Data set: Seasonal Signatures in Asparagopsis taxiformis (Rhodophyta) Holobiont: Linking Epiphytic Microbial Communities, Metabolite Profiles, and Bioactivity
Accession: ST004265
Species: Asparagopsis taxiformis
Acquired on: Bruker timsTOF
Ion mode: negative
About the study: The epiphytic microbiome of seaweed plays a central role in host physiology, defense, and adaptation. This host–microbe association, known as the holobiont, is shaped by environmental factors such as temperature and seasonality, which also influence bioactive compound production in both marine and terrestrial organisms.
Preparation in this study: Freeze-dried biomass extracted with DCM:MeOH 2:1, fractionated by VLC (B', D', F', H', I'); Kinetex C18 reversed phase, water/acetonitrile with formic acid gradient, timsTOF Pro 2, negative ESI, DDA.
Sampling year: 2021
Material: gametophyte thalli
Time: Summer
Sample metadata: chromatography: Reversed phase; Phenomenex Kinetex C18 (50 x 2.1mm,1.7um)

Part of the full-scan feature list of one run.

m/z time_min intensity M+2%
278.8845 12.98 2.0e3 -
540.7804 13.00 1.4e3 -
438.8338 13.00 1.3e3 -
238.9107 13.05 1.6e3 -
217.0031 13.12 1.9e3 -
296.8950 13.17 1.5e3 -
201.0256 13.27 1.3e3 -
346.8472 13.46 1.5e3 -
370.8726 13.55 2.6e3 -
176.8952 13.55 1.5e3 -
330.8805 13.56 2.1e3 -
436.8435 13.58 2.1e3 -
198.9368 13.60 2.0e3 -
304.9016 13.60 1.7e3 -
386.8446 13.63 1.1e3 -
196.9034 13.67 1.4e3 -
310.9351 13.69 1.6e3 -
407.0162 13.71 1.6e3 -
512.9814 13.71 1.6e3 -
394.8510 13.73 2.1e3 -
339.0036 13.73 1.9e3 -
355.1506 13.75 2.3e3 -
328.8811 13.79 2.5e3 -
416.8420 13.81 2.4e3 -
506.8323 13.81 2.3e3 -
390.8309 13.81 1.1e3 -
352.8628 13.83 2.4e3 -
284.8675 13.83 2.4e3 -
310.9350 13.83 1.3e3 -
222.9154 13.85 2.6e3 -
392.8545 13.85 1.9e3 -
456.8348 13.85 1.7e3 -
434.8513 13.85 1.5e3 -
288.8882 13.86 1.7e3 -
376.9068 13.88 1.4e3 -
204.9710 13.90 1.4e3 -
209.1550 13.91 2.0e3 -
350.8395 13.91 1.7e3 -
176.8957 13.91 1.1e3 -
166.9575 13.93 1.8e3 -
156.9213 13.97 1.9e3 -
286.8908 14.01 2.2e3 -
309.1730 14.02 1.6e3 -
271.2276 14.07 1.7e3 -
180.9262 14.19 1.7e3 -
429.2131 14.23 1.4e3 -
469.2386 14.28 1.6e3 -
343.2673 14.30 2.0e3 -
327.1798 14.30 1.5e3 -
136.8918 14.30 1.3e3 -
775.5351 14.31 1.4e3 -
836.5607 14.31 1.2e3 -
443.1413 14.33 1.8e3 -
236.1055 14.33 1.4e3 -
489.2687 14.35 1.3e3 -
307.1957 14.37 2.0e3 -
468.2892 14.37 1.8e3 -
449.2936 14.37 1.7e3 -
419.1513 14.38 2.4e3 -
701.5932 14.38 2.0e3 -
618.4846 14.38 1.4e3 -
116.9725 14.40 1.5e3 -
801.6363 14.40 1.2e3 -
835.5569 14.42 2.3e3 -
534.4086 14.42 2.0e3 -
423.4205 14.42 1.5e3 -
687.5786 14.42 1.4e3 -
563.5520 14.43 2.3e3 -
174.8871 14.43 1.5e3 -
116.9624 14.43 1.5e3 -
446.2415 14.45 1.5e3 -
642.5755 14.45 1.5e3 -
467.2309 14.47 2.2e3 -
623.5734 14.47 1.3e3 -
641.5727 14.49 2.1e3 -
617.4821 14.50 2.1e3 -
679.5483 14.50 1.6e3 -
312.2911 14.50 1.4e3 -
719.3171 14.50 1.1e3 -
213.1858 14.52 2.3e3 -
601.5260 14.54 1.1e3 -
221.0674 14.55 1.8e3 -
587.3387 14.57 1.6e3 -
297.2431 14.57 1.3e3 -
600.5314 14.59 1.2e3 -
299.0441 14.61 1.6e3 -
284.2602 14.61 1.3e3 -
465.2237 14.64 1.6e3 -
240.0790 14.66 1.6e3 -
136.8918 14.68 1.7e3 -
156.9550 14.70 1.8e3 -
138.9414 14.73 1.2e3 -
